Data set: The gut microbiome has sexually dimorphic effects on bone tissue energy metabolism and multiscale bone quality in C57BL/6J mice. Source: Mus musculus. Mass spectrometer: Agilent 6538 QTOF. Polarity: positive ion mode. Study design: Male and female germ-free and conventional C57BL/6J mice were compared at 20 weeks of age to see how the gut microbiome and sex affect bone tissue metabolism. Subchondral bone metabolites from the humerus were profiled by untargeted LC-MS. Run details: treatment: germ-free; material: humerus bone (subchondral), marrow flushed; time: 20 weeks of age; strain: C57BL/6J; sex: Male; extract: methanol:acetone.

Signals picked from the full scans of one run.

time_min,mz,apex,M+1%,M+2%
16.67,289.119,1.2e3,-,-
16.72,126.062,1.2e3,-,-
16.74,226.901,2.5e3,-,-
16.74,198.909,1.9e3,-,-
16.76,204.884,1.5e3,-,-
16.76,158.959,1.3e3,-,-
16.76,239.234,1.2e3,-,-
16.78,136.057,3.3e3,-,-
16.78,114.951,1.9e3,-,-
16.78,158.976,1.8e3,-,-
16.78,105.008,1.2e3,-,-
16.78,184.883,1.2e3,-,-
16.78,293.202,1.0e3,-,-
16.81,296.888,1.3e3,-,-
16.81,193.159,9.5e2,-,-
16.83,161.977,1.7e3,-,-
16.83,126.997,1.4e3,-,-
16.85,231.249,1.0e3,-,-
16.85,288.918,9.6e2,-,-
16.88,139.002,1.6e3,-,-
16.88,117.931,1.1e3,-,-
16.90,158.972,2.2e3,-,-
16.90,143.995,1.9e3,-,-
16.90,243.936,1.3e3,-,-
16.90,132.099,1.2e3,-,-
16.90,110.056,1.1e3,-,-
16.92,193.991,1.7e3,-,-
16.92,140.919,1.3e3,-,-
16.92,114.914,1.1e3,-,-
16.94,100.939,1.4e3,-,-
16.94,102.127,1.2e3,-,-
16.94,124.036,9.3e2,-,-
16.97,100.953,5.0e3,-,-
16.97,111.940,1.3e3,-,-
16.97,113.939,1.1e3,-,-
16.97,146.077,1.0e3,-,-
16.97,110.067,9.8e2,-,-
16.99,305.239,1.5e3,-,-
16.99,276.886,1.4e3,-,-
16.99,209.978,1.0e3,-,-
17.01,115.975,2.2e3,-,-
17.01,288.918,1.1e3,-,-
17.03,158.976,2.2e3,-,-
17.03,178.024,1.4e3,-,-
17.03,193.972,1.3e3,-,-
17.06,193.928,1.5e3,-,-
17.06,158.959,1.4e3,-,-
17.08,142.945,3.1e3,-,-
17.08,141.957,3.0e3,-,-
17.10,102.937,1.2e3,-,-
17.13,168.951,2.1e3,-,-
17.15,111.943,1.7e3,-,-
17.15,174.874,1.3e3,-,-
17.17,270.912,2.0e3,-,-
17.17,126.961,1.9e3,-,-
17.17,126.997,1.3e3,-,-
17.17,320.893,9.3e2,-,-
17.17,319.219,8.8e2,-,-
17.19,132.099,1.7e3,-,-
17.19,132.899,1.1e3,-,-
17.19,148.110,1.1e3,-,-
17.22,136.996,4.5e3,-,-
17.22,285.276,2.7e3,-,-
17.22,130.982,2.3e3,-,-
17.22,239.234,1.6e3,-,-
17.22,220.880,1.4e3,-,-
17.22,245.095,1.4e3,-,-
17.22,140.981,1.4e3,-,-
17.22,204.884,1.0e3,-,-
17.24,141.953,3.6e3,-,-
17.24,205.905,1.6e3,-,-
17.24,246.906,1.5e3,-,-
17.26,100.956,5.2e3,-,-
17.26,218.915,1.2e3,-,-
17.28,141.957,3.5e3,-,-
17.28,100.928,3.3e3,-,-
17.31,123.966,3.5e3,-,-
17.31,120.949,1.5e3,-,-
17.31,106.062,1.4e3,-,-
17.31,259.108,1.1e3,-,-
17.31,149.905,1.0e3,-,-
17.31,200.901,9.9e2,-,-
17.33,244.915,3.7e3,-,-
17.33,108.957,2.8e3,-,-
17.33,143.995,1.7e3,-,-
17.35,110.941,2.5e3,-,-
17.35,240.953,1.8e3,-,-
17.37,102.940,1.9e3,-,-
17.37,305.154,1.6e3,-,-
17.37,150.123,1.5e3,-,-
17.40,123.962,3.5e3,-,-
17.40,193.928,1.5e3,-,-
17.44,138.097,3.5e3,-,-
17.44,110.945,2.6e3,-,-
17.44,160.176,1.1e3,-,-
17.44,224.909,1.1e3,-,-
17.47,114.951,2.7e3,-,-
17.47,276.886,1.2e3,-,-
17.49,214.136,1.3e3,-,-
17.49,152.115,1.3e3,-,-
